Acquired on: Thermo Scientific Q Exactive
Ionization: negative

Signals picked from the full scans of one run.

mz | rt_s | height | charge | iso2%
402.916 | 1060 | 1.1e5 | - | -
438.907 | 1060 | 1.1e5 | - | -
346.911 | 1060 | 1.0e5 | - | -
369.972 | 1060 | 9.7e4 | - | -
329.177 | 1060 | 8.8e4 | - | -
82.003 | 1060 | 8.4e4 | - | -
520.910 | 1060 | 8.3e4 | - | -
239.997 | 1060 | 8.0e4 | - | -
517.946 | 1060 | 5.9e4 | - | -
354.925 | 1060 | 2.0e5 | - | -
330.964 | 1060 | 1.9e5 | - | -
158.939 | 1060 | 1.8e5 | - | -
388.922 | 1060 | 1.7e5 | - | -
177.983 | 1060 | 1.1e5 | - | -
494.886 | 1060 | 9.9e4 | - | -
322.950 | 1060 | 6.3e4 | - | -
287.969 | 1060 | 6.2e4 | - | -
307.002 | 1060 | 6.0e4 | - | -
158.995 | 1060 | 4.7e4 | - | -
268.924 | 1061 | 4.2e5 | - | -
144.975 | 1061 | 4.1e5 | - | -
240.947 | 1061 | 3.9e5 | - | -
196.983 | 1061 | 2.8e5 | - | -
286.916 | 1061 | 2.7e5 | - | -
416.899 | 1061 | 1.8e5 | - | -
326.909 | 1061 | 1.7e5 | - | -
141.966 | 1061 | 1.4e5 | - | -
97.000 | 1061 | 1.3e5 | - | -
178.934 | 1061 | 9.9e4 | - | -
392.881 | 1061 | 9.4e4 | - | -
84.991 | 1061 | 7.4e4 | - | -
440.860 | 1061 | 7.2e4 | - | -
330.880 | 1061 | 6.6e4 | - | -
238.958 | 1061 | 6.4e4 | - | -
138.970 | 1061 | 6.0e4 | - | -
350.870 | 1061 | 5.1e4 | - | -
157.053 | 1061 | 5.1e4 | - | -
294.904 | 1062 | 3.9e5 | - | -
334.896 | 1062 | 3.7e5 | - | -
400.868 | 1062 | 2.3e5 | - | -
306.919 | 1062 | 1.9e5 | - | -
278.932 | 1062 | 8.4e4 | - | -
474.883 | 1062 | 7.2e4 | - | -
213.086 | 1062 | 6.8e4 | - | -
99.926 | 1062 | 6.2e4 | - | -
142.975 | 1062 | 4.6e4 | - | -
612.797 | 1062 | 4.1e4 | - | -
198.966 | 1062 | 1.9e5 | - | -
248.960 | 1062 | 1.6e5 | - | -
164.978 | 1062 | 1.2e5 | - | -
356.904 | 1062 | 9.6e4 | - | -
381.009 | 1062 | 6.7e4 | - | -
328.901 | 1062 | 6.5e4 | - | -
342.895 | 1062 | 6.5e4 | - | -
141.124 | 1062 | 4.3e4 | - | -
222.943 | 1062 | 3.8e4 | - | -
76.970 | 1063 | 3.1e5 | - | -
180.932 | 1063 | 1.7e5 | - | -
206.950 | 1063 | 1.5e5 | - | -
272.922 | 1063 | 1.4e5 | - | -
347.886 | 1063 | 8.3e4 | - | -
320.914 | 1063 | 8.2e4 | - | -
312.914 | 1063 | 7.1e4 | - | -
417.322 | 1063 | 5.5e4 | - | -
367.882 | 1063 | 5.2e4 | - | -
112.986 | 1063 | 1.9e5 | - | -
202.953 | 1063 | 9.4e4 | - | -
198.936 | 1063 | 8.3e4 | - | -
256.996 | 1063 | 7.9e4 | - | -
99.046 | 1063 | 7.6e4 | - | -
82.003 | 1063 | 6.0e4 | - | -
378.886 | 1063 | 5.1e4 | - | -
205.065 | 1063 | 4.8e4 | - | -
112.052 | 1064 | 2.2e5 | - | -
96.939 | 1064 | 2.0e5 | - | -
283.023 | 1064 | 6.1e4 | - | -
276.950 | 1064 | 5.7e4 | - | -
220.918 | 1064 | 4.9e4 | - | -
162.893 | 1064 | 4.2e4 | - | -
140.999 | 1064 | 1.4e5 | - | -
182.988 | 1064 | 1.1e5 | - | -
159.009 | 1064 | 6.5e4 | - | -
370.873 | 1064 | 4.8e4 | - | -
141.036 | 1065 | 2.0e5 | - | -
179.976 | 1065 | 1.1e5 | - | -
254.961 | 1065 | 8.7e4 | - | -
178.963 | 1065 | 7.6e4 | - | -
180.977 | 1065 | 7.5e4 | - | -
178.980 | 1065 | 7.0e4 | - | -
122.968 | 1065 | 5.5e4 | - | -
134.973 | 1066 | 3.2e5 | - | -
224.916 | 1066 | 1.8e5 | - | -
264.908 | 1066 | 1.1e5 | - | -
244.906 | 1066 | 1.0e5 | - | -
138.999 | 1066 | 4.9e4 | - | -
436.844 | 1066 | 3.9e4 | - | -
143.999 | 1066 | 3.8e4 | - | -
176.044 | 1066 | 8.6e4 | - | -
158.970 | 1066 | 5.6e4 | - | -
96.960 | 1067 | 1.5e5 | - | -
99.046 | 1067 | 7.9e4 | - | -
80.012 | 1067 | 6.6e4 | - | -
352.006 | 1067 | 5.6e4 | - | -
199.134 | 1067 | 4.1e4 | - | -
97.000 | 1067 | 2.1e5 | - | -
95.010 | 1067 | 9.5e4 | - | -
180.952 | 1067 | 7.0e4 | - | -
78.981 | 1068 | 7.6e4 | - | -
179.049 | 1068 | 5.5e4 | - | -
99.038 | 1068 | 1.9e5 | - | -
118.951 | 1068 | 1.2e5 | - | -
112.986 | 1069 | 1.9e5 | - | -
96.960 | 1069 | 1.9e5 | - | -
214.939 | 1069 | 8.5e4 | - | -
121.031 | 1069 | 8.1e4 | - | -
166.957 | 1069 | 4.1e4 | - | -
196.929 | 1070 | 4.8e4 | - | -
148.973 | 1070 | 3.8e4 | - | -
96.985 | 1071 | 6.6e4 | - | -
98.975 | 1072 | 1.3e5 | - | -
158.944 | 1072 | 6.0e4 | - | -
94.951 | 1073 | 8.1e4 | - | -
78.937 | 1073 | 7.2e4 | - | -
97.000 | 1073 | 2.4e5 | - | -
95.010 | 1073 | 1.0e5 | - | -
136.962 | 1073 | 7.8e4 | - | -
121.031 | 1074 | 7.4e4 | - | -
96.939 | 1076 | 2.4e5 | - | -
94.951 | 1076 | 1.0e5 | - | -
78.936 | 1076 | 8.5e4 | - | -
154.940 | 1076 | 4.7e4 | - | -
123.902 | 1076 | 4.0e4 | - | -
145.971 | 1077 | 4.1e4 | - | -
97.000 | 1078 | 2.6e5 | - | -
95.010 | 1078 | 1.1e5 | - | -
145.154 | 1079 | 1.3e5 | - | -
78.981 | 1079 | 8.7e4 | - | -
365.051 | 1079 | 9.5e4 | - | -
98.974 | 1080 | 1.5e5 | - | -
155.065 | 1080 | 8.7e4 | - | -
309.105 | 1081 | 1.2e5 | - | -
131.035 | 1081 | 6.7e4 | - | -
267.094 | 1083 | 1.7e5 | - | -
235.079 | 1083 | 8.9e4 | - | -
291.055 | 1083 | 5.3e4 | - | -
110.072 | 1083 | 4.7e4 | - | -
112.052 | 1084 | 2.2e5 | - | -
337.111 | 1084 | 6.9e4 | - | -
143.083 | 1084 | 4.5e4 | - | -
185.091 | 1084 | 4.1e5 | - | -
230.076 | 1085 | 2.6e5 | 1 | -
239.040 | 1085 | 1.2e5 | - | -
94.951 | 1086 | 1.1e5 | - | -
78.936 | 1086 | 8.8e4 | - | -
154.940 | 1086 | 5.3e4 | - | -
178.060 | 1086 | 3.4e5 | 1 | -
96.939 | 1086 | 2.6e5 | - | -
132.086 | 1086 | 2.2e5 | - | -
173.031 | 1086 | 1.6e5 | - | -
91.030 | 1086 | 7.7e4 | - | -
174.101 | 1087 | 2.0e5 | - | -
277.089 | 1087 | 1.1e5 | - | -
333.066 | 1087 | 4.4e4 | - | -
155.065 | 1087 | 1.2e5 | - | -
369.042 | 1087 | 4.4e4 | - | -
97.000 | 1088 | 2.7e5 | - | -
95.010 | 1089 | 1.1e5 | - | -
78.981 | 1089 | 8.8e4 | - | -
114.056 | 1089 | 4.4e4 | - | -
141.036 | 1089 | 4.3e4 | - | -
156.078 | 1089 | 3.6e5 | 1 | -
145.043 | 1089 | 2.8e5 | - | -
271.081 | 1089 | 2.4e5 | - | -
229.080 | 1089 | 2.3e5 | - | -
241.086 | 1089 | 1.1e5 | - | -
341.192 | 1089 | 1.1e5 | - | -
181.059 | 1089 | 4.4e4 | - | -
178.963 | 1089 | 4.1e4 | - | -
369.198 | 1089 | 4.0e4 | - | -
114.936 | 1089 | 3.8e4 | - | -
145.154 | 1090 | 2.9e5 | - | -
293.063 | 1090 | 2.5e5 | 1 | -
243.075 | 1090 | 1.2e5 | - | -
77.015 | 1090 | 9.7e4 | - | -
313.186 | 1090 | 8.7e4 | - | -
93.046 | 1090 | 8.2e4 | - | -
375.066 | 1090 | 5.3e4 | - | -
96.960 | 1090 | 2.1e5 | - | -
146.095 | 1090 | 1.7e5 | - | -
96.985 | 1090 | 6.4e4 | - | -
257.087 | 1090 | 4.5e4 | - | -
132.080 | 1090 | 4.0e4 | - | -
315.045 | 1090 | 3.8e4 | - | -
265.057 | 1091 | 4.4e5 | - | -
145.042 | 1091 | 2.8e5 | - | -
96.939 | 1091 | 2.5e5 | - | -
175.108 | 1092 | 6.1e4 | - | -
196.090 | 1092 | 4.2e4 | - | -
347.060 | 1092 | 8.8e4 | - | -
131.131 | 1092 | 4.3e4 | - | -
